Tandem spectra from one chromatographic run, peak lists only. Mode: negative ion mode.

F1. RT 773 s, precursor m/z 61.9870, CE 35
61.9871: 100; 61.9950: 16

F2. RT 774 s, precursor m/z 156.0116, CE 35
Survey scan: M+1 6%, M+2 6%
156.0116: 100; 92.0494: 70; 79.9800: 5; 78.9721: 4

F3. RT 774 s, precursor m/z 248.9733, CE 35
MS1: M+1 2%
248.9732: 100; 217.7212: 1

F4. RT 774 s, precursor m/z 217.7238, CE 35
106.8711: 100; 96.0552: 94; 151.0954: 89; 90.0588: 82

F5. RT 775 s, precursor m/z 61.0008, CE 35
60.9919: 100

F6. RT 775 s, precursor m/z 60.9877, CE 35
60.9919: 100

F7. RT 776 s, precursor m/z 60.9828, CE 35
60.9919: 100

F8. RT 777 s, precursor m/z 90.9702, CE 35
90.9702: 100; 74.9895: 97; 50.0024: 28; 59.9661: 11; 75.9610: 6

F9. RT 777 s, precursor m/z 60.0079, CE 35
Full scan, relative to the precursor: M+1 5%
60.0078: 100; 59.9840: 40

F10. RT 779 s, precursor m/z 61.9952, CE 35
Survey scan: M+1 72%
61.9871: 100; 61.9951: 17

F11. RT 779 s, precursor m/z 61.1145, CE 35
60.9919: 100

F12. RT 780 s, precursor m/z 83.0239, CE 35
83.0239: 100; 68.0004: 3

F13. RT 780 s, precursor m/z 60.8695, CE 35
60.9919: 100; 60.9668: 1

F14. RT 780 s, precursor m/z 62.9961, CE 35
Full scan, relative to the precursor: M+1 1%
62.9961: 100; 62.9696: 1

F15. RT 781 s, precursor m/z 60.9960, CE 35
60.9919: 100

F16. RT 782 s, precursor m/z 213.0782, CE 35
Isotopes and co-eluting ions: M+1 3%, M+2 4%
213.0782: 100; 64.9690: 41; 149.1156: 30; 147.0999: 16; 63.9612: 15; 93.0527: 7; 92.0494: 5; 142.0043: 5; 136.0428: 5; 141.0005: 4;
157.0153: 4; 137.0463: 4; 156.0114: 3; 65.9685: 3; 148.1122: 2

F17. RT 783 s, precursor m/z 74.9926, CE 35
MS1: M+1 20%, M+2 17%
74.9926: 100; 59.9660: 4; 58.6678: 1

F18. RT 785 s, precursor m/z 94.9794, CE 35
76.9688: 100; 94.9795: 44

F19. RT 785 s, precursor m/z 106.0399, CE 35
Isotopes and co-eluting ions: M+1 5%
106.0399: 100; 65.0133: 17; 64.0180: 13; 59.9952: 2

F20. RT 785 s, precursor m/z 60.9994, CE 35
60.9919: 100

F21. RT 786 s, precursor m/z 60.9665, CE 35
60.9919: 100

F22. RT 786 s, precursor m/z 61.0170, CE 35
60.9919: 100

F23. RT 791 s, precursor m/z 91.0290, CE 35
74.9896: 100; 91.0290: 93; 50.0024: 41; 59.9661: 10; 64.0180: 4; 65.0133: 3; 76.0401: 3

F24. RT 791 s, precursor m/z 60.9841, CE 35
60.9919: 100

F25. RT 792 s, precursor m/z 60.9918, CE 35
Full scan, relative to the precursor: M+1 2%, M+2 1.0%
60.9919: 100

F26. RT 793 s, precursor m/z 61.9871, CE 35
61.9872: 100; 61.9950: 15

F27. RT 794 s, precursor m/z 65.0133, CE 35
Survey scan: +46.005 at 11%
65.0133: 100; 64.0055: 4

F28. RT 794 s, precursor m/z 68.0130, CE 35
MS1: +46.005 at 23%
68.0130: 100; 50.0024: 85; 65.9973: 4; 54.2889: 3

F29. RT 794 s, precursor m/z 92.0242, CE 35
65.0133: 100; 92.0242: 78; 50.0024: 16; 75.9891: 11

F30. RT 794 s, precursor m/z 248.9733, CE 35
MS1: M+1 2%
248.9731: 100

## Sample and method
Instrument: Thermo Scientific Q Exactive
Run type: pooled QC
Run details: lc column type: HILIC; ms instrument: QE HF Orbitrap; Pooled
Title: Glycine betaine uptake and metabolism in marine microbial communities
Repository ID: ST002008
